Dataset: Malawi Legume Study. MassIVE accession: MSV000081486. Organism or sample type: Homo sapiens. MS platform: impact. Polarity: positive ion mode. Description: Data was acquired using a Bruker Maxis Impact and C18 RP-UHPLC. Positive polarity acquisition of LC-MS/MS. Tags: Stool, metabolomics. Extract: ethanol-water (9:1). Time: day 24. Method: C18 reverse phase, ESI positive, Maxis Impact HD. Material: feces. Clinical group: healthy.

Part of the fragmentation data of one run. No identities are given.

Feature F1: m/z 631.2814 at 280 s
631.279; I=100,
365.141; I=39,
366.141; I=22,
222.043; I=21,
347.127; I=20,
400.131; I=14,
506.194; I=14,
348.131; I=14,
367.145; I=13,
509.210; I=13,
236.058; I=12,
508.204; I=11,
240.057; I=11,
629.600; I=11,
359.120; I=10,
477.900; I=9,
619.228; I=9,
629.262; I=9,
357.141; I=9,
564.990; I=9,
305.131; I=9,
323.165; I=9,
591.977; I=9,
492.173; I=8,
537.473; I=8,
551.497; I=8,
274.019; I=8,
341.124; I=7,
375.019; I=7,
408.154; I=7,
618.133; I=7,
244.084; I=7,
294.847; I=7,
301.125; I=7,
401.146; I=7,
403.077; I=7

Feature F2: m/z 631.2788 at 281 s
631.280; I=100,
365.142; I=50,
347.133; I=42,
254.065; I=15,
222.042; I=14,
452.183; I=12,
236.064; I=12,
377.127; I=12,
551.203; I=10,
508.208; I=10,
401.151; I=10,
304.183; I=9,
204.040; I=9,
341.092; I=9,
359.119; I=9,
240.049; I=9,
383.122; I=9,
183.083; I=8,
300.115; I=8,
299.138; I=8,
304.234; I=8,
170.042; I=8,
506.210; I=8,
323.100; I=7,
228.048; I=7,
425.089; I=7,
492.790; I=7,
155.085; I=7,
165.042; I=7,
289.060; I=7,
364.920; I=7,
433.986; I=7,
493.239; I=7,
329.117; I=7,
339.226; I=7,
360.149; I=7

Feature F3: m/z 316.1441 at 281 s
180.101; I=100,
149.061; I=75,
303.164; I=39,
258.063; I=29,
240.055; I=24,
182.110; I=16,
222.044; I=16,
180.074; I=12,
138.100; I=12,
240.009; I=11,
99.986; I=10,
134.086; I=10,
198.082; I=10,
288.138; I=10,
304.166; I=10,
259.176; I=10,
289.190; I=9,
255.073; I=9,
291.810; I=9,
175.148; I=9,
196.057; I=9,
262.060; I=9,
263.102; I=9,
273.219; I=9,
110.103; I=8,
181.105; I=8,
304.127; I=8,
84.088; I=8,
207.012; I=8,
172.084; I=8,
121.083; I=7,
150.057; I=7,
190.970; I=7,
230.929; I=7,
258.923; I=7,
280.900; I=7

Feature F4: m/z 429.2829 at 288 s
429.283; I=100,
330.163; I=10,
285.138; I=10,
361.997; I=10,
183.117; I=9,
397.929; I=9,
427.215; I=9,
317.052; I=9,
317.138; I=9,
408.031; I=9,
213.164; I=8,
240.108; I=8,
388.010; I=8,
182.117; I=8,
201.024; I=8,
267.942; I=8,
311.251; I=8,
366.130; I=8,
378.724; I=8,
412.214; I=8,
140.998; I=7,
206.062; I=7,
291.193; I=7,
302.104; I=7,
349.209; I=7,
261.227; I=7,
262.077; I=7,
292.157; I=7,
143.084; I=7,
194.871; I=7,
195.038; I=7,
280.021; I=7,
294.917; I=7,
303.116; I=7,
368.103; I=7,
413.306; I=7

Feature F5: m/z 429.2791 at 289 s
429.280; I=100,
413.300; I=39,
209.137; I=10,
383.979; I=9,
115.968; I=8,
126.102; I=8,
318.222; I=7,
413.222; I=7,
171.119; I=7,
120.016; I=7,
154.966; I=7,
345.003; I=7,
387.163; I=7,
98.974; I=6,
101.020; I=6,
145.100; I=6,
387.228; I=6,
228.178; I=6,
419.949; I=6,
183.117; I=6,
187.147; I=6,
286.245; I=6,
295.226; I=6,
319.923; I=6,
321.396; I=6,
349.182; I=6,
359.250; I=6,
379.410; I=6,
146.998; I=6,
157.117; I=6,
189.109; I=6,
243.096; I=5,
314.853; I=5,
392.224; I=5,
99.982; I=5,
278.857; I=5

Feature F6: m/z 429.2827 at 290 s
429.282; I=100,
413.318; I=21,
295.241; I=14,
363.427; I=13,
412.220; I=13,
125.098; I=11,
366.995; I=11,
392.939; I=11,
241.199; I=11,
376.177; I=10,
293.203; I=10,
368.180; I=10,
88.041; I=10,
112.993; I=10,
301.037; I=10,
228.076; I=10,
152.040; I=9,
265.195; I=9,
330.123; I=9,
363.028; I=9,
105.032; I=8,
97.101; I=8,
161.093; I=8,
394.871; I=8,
147.123; I=8,
166.014; I=8,
316.948; I=8,
367.344; I=8,
151.061; I=7,
151.110; I=7,
181.123; I=7,
182.014; I=7,
201.164; I=7,
279.223; I=7,
314.143; I=7,
373.111; I=7

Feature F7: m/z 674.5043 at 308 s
674.512; I=100,
159.088; I=75,
284.139; I=58,
536.644; I=53,
170.990; I=47,
293.339; I=47,
651.860; I=47,
84.081; I=45,
315.153; I=45,
497.239; I=45,
364.011; I=42,
654.026; I=42,
672.344; I=42,
364.928; I=41,
645.607; I=41,
172.936; I=39,
642.243; I=39,
117.096; I=38,
136.920; I=38,
183.047; I=38,
317.018; I=38,
605.294; I=38,
653.289; I=38,
186.995; I=36,
216.065; I=36,
319.693; I=36,
384.941; I=36,
175.129; I=34,
381.081; I=34,
392.923; I=33,
622.028; I=33,
175.103; I=31,
429.166; I=31,
431.134; I=31,
457.356; I=31,
524.508; I=31

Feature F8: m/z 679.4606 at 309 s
679.463; I=100,
207.002; I=3,
310.143; I=3,
520.859; I=2,
524.654; I=2,
601.196; I=2,
576.237; I=2,
552.117; I=2,
659.532; I=2,
482.303; I=2,
507.105; I=2,
299.869; I=2,
588.295; I=1,
639.142; I=1,
410.976; I=1,
542.007; I=1,
590.606; I=1,
283.050; I=1,
429.961; I=1,
656.196; I=1,
487.022; I=1,
509.139; I=1,
555.878; I=1,
594.995; I=1,
676.797; I=1,
233.147; I=1,
455.035; I=1,
520.165; I=1,
541.909; I=1,
555.765; I=1,
184.070; I=1,
218.045; I=1,
442.847; I=1,
506.234; I=1,
565.104; I=1,
619.496; I=1

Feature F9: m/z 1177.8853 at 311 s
357.279; I=100,
785.592; I=29,
358.283; I=27,
786.598; I=17,
375.289; I=12,
787.597; I=4,
359.284; I=4

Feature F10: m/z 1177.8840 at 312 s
357.279; I=100,
785.594; I=32,
358.282; I=23,
786.594; I=17,
375.291; I=12,
339.268; I=5

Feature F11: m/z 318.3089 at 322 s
300.288; I=100,
281.227; I=80,
83.085; I=68,
275.117; I=58,
298.182; I=57,
204.124; I=53,
95.084; I=43,
162.071; I=43,
271.175; I=43,
299.253; I=43,
85.102; I=42,
296.011; I=42,
88.075; I=38,
98.976; I=38,
146.055; I=38,
237.000; I=37,
246.054; I=37,
280.237; I=35,
97.103; I=33,
282.254; I=33,
121.100; I=30,
225.025; I=30,
270.277; I=30,
316.322; I=30,
189.163; I=27

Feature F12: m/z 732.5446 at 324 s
732.543; I=100,
184.074; I=58,
232.918; I=42,
291.222; I=38,
142.983; I=37,
453.008; I=37,
151.113; I=30,
493.215; I=30,
601.539; I=29,
303.141; I=28,
415.194; I=28,
684.059; I=28,
695.352; I=28,
188.908; I=27,
201.071; I=26,
387.160; I=26,
107.048; I=25,
253.134; I=25,
622.026; I=24,
711.109; I=24,
233.169; I=23,
301.167; I=23,
353.958; I=23,
475.946; I=23,
665.547; I=23,
86.095; I=22,
255.211; I=22,
460.352; I=22,
117.092; I=20,
172.025; I=20,
283.095; I=20,
678.782; I=20,
373.135; I=19,
720.246; I=19,
213.154; I=18,
372.852; I=18

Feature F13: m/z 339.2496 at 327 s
339.247; I=100,
337.105; I=54,
256.899; I=9,
256.921; I=6,
272.984; I=6,
313.253; I=5,
141.025; I=5,
272.304; I=4,
307.708; I=4,
153.121; I=4,
337.162; I=4,
184.074; I=3,
98.993; I=3,
133.002; I=3,
324.239; I=3,
337.258; I=3,
93.068; I=3,
166.095; I=3,
190.962; I=3,
303.190; I=3,
177.059; I=3,
337.059; I=3,
248.205; I=2

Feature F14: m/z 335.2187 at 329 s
335.216; I=100,
221.003; I=16,
205.012; I=12,
252.878; I=10,
199.971; I=10,
138.138; I=9,
295.190; I=9,
212.011; I=8,
229.008; I=8,
296.151; I=8,
158.086; I=8,
310.707; I=8,
321.117; I=8,
333.207; I=7,
316.191; I=7,
149.052; I=7,
134.923; I=6,
148.075; I=6,
155.898; I=6,
303.176; I=6,
173.127; I=6,
253.945; I=6,
315.176; I=6

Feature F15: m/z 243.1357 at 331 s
243.133; I=100,
226.180; I=20,
229.060; I=8,
80.946; I=7,
126.115; I=7

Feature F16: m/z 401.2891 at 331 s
401.287; I=100,
83.089; I=15,
383.333; I=12,
133.964; I=11,
81.072; I=9,
239.102; I=7,
279.230; I=7,
357.997; I=7,
373.312; I=7,
133.062; I=7,
327.982; I=7,
210.926; I=7,
239.236; I=7,
399.296; I=7,
399.322; I=7,
332.939; I=7,
179.129; I=6,
352.045; I=6,
140.949; I=6,
384.160; I=6,
128.061; I=6,
223.121; I=6,
371.762; I=5,
229.921; I=5,
340.856; I=5,
350.006; I=5,
337.171; I=5,
345.988; I=5,
159.008; I=5,
161.130; I=5,
243.105; I=5,
363.148; I=5,
185.127; I=4,
382.314; I=4,
188.011; I=4,
251.197; I=4

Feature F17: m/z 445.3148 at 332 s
445.310; I=100,
443.223; I=13,
307.156; I=11,
353.146; I=11,
173.133; I=10,
411.229; I=10,
127.113; I=9,
344.170; I=9,
130.049; I=9,
443.338; I=9,
133.973; I=8,
148.063; I=8,
372.221; I=8,
85.026; I=8,
131.027; I=8,
133.095; I=8,
317.201; I=8,
398.050; I=8,
400.068; I=8,
140.998; I=7,
204.995; I=7,
304.179; I=7,
391.449; I=7,
437.192; I=7,
443.157; I=7,
249.102; I=6,
277.198; I=6,
141.025; I=6,
388.139; I=6,
95.085; I=6,
216.952; I=6,
370.853; I=6,
417.239; I=6,
423.157; I=6,
123.116; I=5,
368.066; I=5

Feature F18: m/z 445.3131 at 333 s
445.316; I=100,
442.196; I=9,
437.183; I=9,
443.336; I=8,
211.207; I=7,
442.282; I=7,
419.186; I=7,
165.091; I=7,
379.017; I=7,
109.099; I=6,
162.135; I=6,
312.199; I=6,
198.135; I=5,
358.155; I=5,
131.052; I=5,
408.045; I=5,
430.219; I=5,
135.119; I=5,
203.984; I=5,
133.969; I=5,
145.006; I=5,
279.224; I=5,
296.217; I=5,
349.096; I=5,
382.728; I=5,
180.017; I=5,
339.115; I=5,
130.047; I=4,
389.068; I=4,
425.082; I=4,
183.081; I=4,
197.050; I=4,
309.203; I=4,
403.217; I=4,
98.985; I=4,
151.112; I=4

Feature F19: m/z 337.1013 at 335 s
337.105; I=100,
133.085; I=5,
142.166; I=4,
250.083; I=4,
183.992; I=4,
297.866; I=4,
208.065; I=4,
253.032; I=4,
259.044; I=4,
284.222; I=4,
98.975; I=4,
110.069; I=4,
276.143; I=4,
265.084; I=3,
303.106; I=3,
238.915; I=3,
303.191; I=3

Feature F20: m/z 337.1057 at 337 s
337.106; I=100,
277.122; I=11,
216.152; I=6,
207.048; I=6,
221.011; I=6,
320.318; I=5,
86.098; I=5,
277.178; I=5,
164.931; I=5,
180.115; I=5,
270.067; I=5,
83.088; I=4,
291.950; I=4,
316.979; I=4,
261.040; I=4,
261.102; I=4,
321.887; I=4,
227.037; I=3,
251.091; I=3,
279.103; I=3

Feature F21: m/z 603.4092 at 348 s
603.406; I=100,
341.309; I=35,
539.285; I=22,
357.985; I=10,
540.241; I=10,
133.107; I=10,
342.309; I=9,
560.051; I=9,
117.982; I=9,
600.369; I=9,
601.847; I=9,
189.045; I=8,
521.196; I=8,
549.234; I=8,
157.116; I=8,
124.998; I=8,
536.179; I=8,
432.188; I=7,
528.791; I=7,
529.576; I=7,
600.835; I=7,
117.086; I=7,
341.269; I=7,
447.373; I=7,
503.223; I=7,
521.262; I=7,
547.334; I=7,
550.312; I=7,
552.729; I=7,
576.989; I=7,
481.177; I=6,
519.251; I=6,
526.299; I=6,
583.308; I=6,
593.285; I=6,
136.921; I=6

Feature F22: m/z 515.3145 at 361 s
513.306; I=100,
440.257; I=77,
477.573; I=75,
513.267; I=73,
384.289; I=69,
130.084; I=67,
83.063; I=65,
133.054; I=63,
272.816; I=61,
473.251; I=57,
504.651; I=57,
382.032; I=55,
436.062; I=55,
457.100; I=55,
242.282; I=51,
279.956; I=51,
271.022; I=47,
489.040; I=47,
492.348; I=47,
350.846; I=45,
211.003; I=43,
275.171; I=43,
295.228; I=43,
305.821; I=43,
161.963; I=41,
492.180; I=41,
495.292; I=41,
326.859; I=39,
327.289; I=39,
392.283; I=39,
453.025; I=39,
484.822; I=39,
351.262; I=37,
355.216; I=37,
371.151; I=37,
457.766; I=37

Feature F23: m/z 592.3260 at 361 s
301.158; I=100,
180.101; I=70,
303.173; I=34,
302.166; I=24,
343.168; I=22,
592.321; I=16,
299.141; I=13,
301.118; I=13,
242.139; I=12,
304.172; I=11,
124.074; I=11,
125.008; I=9,
466.230; I=8,
179.998; I=8,
271.146; I=8,
339.031; I=7,
269.130; I=7,
210.094; I=7,
364.207; I=7,
498.242; I=7,
555.778; I=7,
343.140; I=6,
533.622; I=6,
179.092; I=6,
253.138; I=6,
452.321; I=6,
590.327; I=6,
494.345; I=6,
239.121; I=5,
302.008; I=5,
351.171; I=5,
522.013; I=5,
556.142; I=5,
433.227; I=5,
456.975; I=5,
526.917; I=5

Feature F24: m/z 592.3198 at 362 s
301.155; I=100,
302.158; I=49,
180.102; I=43,
303.170; I=36,
299.142; I=31,
466.236; I=24,
273.155; I=11,
343.172; I=11,
304.154; I=11,
590.460; I=8,
339.027; I=7,
448.920; I=7,
536.529; I=7,
236.991; I=7,
358.974; I=7,
582.874; I=7,
194.938; I=7,
230.182; I=7,
262.149; I=7,
283.151; I=6,
522.358; I=6,
169.071; I=6,
444.215; I=6,
483.826; I=6,
166.087; I=5,
213.134; I=5,
242.132; I=5,
272.122; I=5,
439.006; I=5,
477.220; I=5,
569.527; I=5,
122.060; I=5,
124.080; I=5,
224.114; I=5,
257.159; I=5,
498.110; I=5

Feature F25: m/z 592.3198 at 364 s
301.155; I=100,
180.100; I=44,
466.234; I=24,
302.152; I=21,
344.173; I=11,
303.167; I=10,
464.217; I=10,
273.162; I=9,
304.174; I=9,
343.162; I=8,
438.675; I=8,
467.215; I=7,
229.134; I=7,
227.120; I=7,
108.091; I=7,
359.216; I=6,
204.168; I=6,
299.136; I=6,
107.896; I=6,
161.088; I=6,
273.135; I=6,
475.848; I=6,
550.293; I=6,
99.983; I=5,
438.780; I=5,
130.066; I=5,
568.383; I=5,
452.249; I=5,
120.081; I=5,
468.023; I=5,
552.666; I=5,
371.218; I=5,
424.261; I=5,
466.750; I=5,
140.049; I=4,
242.110; I=4

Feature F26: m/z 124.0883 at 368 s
124.086; I=100,
115.962; I=5

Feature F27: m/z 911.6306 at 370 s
911.630; I=100,
498.276; I=6,
261.191; I=6,
511.961; I=6,
909.296; I=6,
543.015; I=6,
706.071; I=6,
825.523; I=6,
680.461; I=6,
896.134; I=6,
128.993; I=5,
221.984; I=5,
347.900; I=5,
417.226; I=5,
466.789; I=5,
518.300; I=5,
865.456; I=5,
427.870; I=5,
908.484; I=5,
517.337; I=5,
718.587; I=5,
757.695; I=5,
907.238; I=5,
105.108; I=4,
155.017; I=4,
341.313; I=4,
454.302; I=4,
496.326; I=4,
496.818; I=4,
644.174; I=4,
644.325; I=4,
184.075; I=4,
291.216; I=4,
777.188; I=4,
819.838; I=4,
236.240; I=4

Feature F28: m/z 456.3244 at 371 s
313.275; I=100,
454.297; I=69,
436.282; I=24,
282.278; I=23,
314.277; I=18,
393.240; I=15,
437.287; I=15,
453.326; I=12,
454.219; I=9,
76.047; I=9,
412.978; I=9,
199.062; I=9,
416.028; I=9,
111.122; I=8,
230.094; I=8,
446.332; I=8,
117.083; I=7,
181.164; I=7,
186.122; I=7,
257.234; I=7,
394.255; I=7,
454.258; I=7,
119.084; I=7,
156.079; I=7,
131.072; I=6,
209.910; I=6,
248.957; I=6,
104.105; I=6,
227.109; I=6,
385.089; I=6,
142.025; I=6,
256.072; I=6,
342.067; I=6,
325.706; I=6,
407.316; I=6,
99.119; I=5

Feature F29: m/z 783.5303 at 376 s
414.301; I=100,
783.524; I=75,
184.073; I=38,
415.305; I=32,
601.270; I=17,
396.298; I=14,
397.290; I=13,
556.378; I=13,
575.315; I=13,
555.400; I=12,
386.927; I=12,
623.518; I=12,
270.279; I=11,
725.530; I=10,
669.472; I=10,
303.186; I=9,
741.516; I=9,
464.287; I=9,
780.377; I=9,
116.998; I=8,
516.406; I=8,
712.028; I=8,
781.537; I=8,
396.178; I=8,
424.291; I=8,
304.186; I=8,
317.202; I=8,
532.857; I=8,
668.467; I=8,
669.446; I=8,
586.784; I=8,
781.471; I=8,
119.942; I=7,
140.078; I=7,
519.750; I=7,
753.507; I=7

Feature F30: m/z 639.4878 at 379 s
357.231; I=100,
339.221; I=99,
639.489; I=73,
375.241; I=45,
340.225; I=25,
358.236; I=20,
321.210; I=19,
376.250; I=8,
337.100; I=6,
345.236; I=4
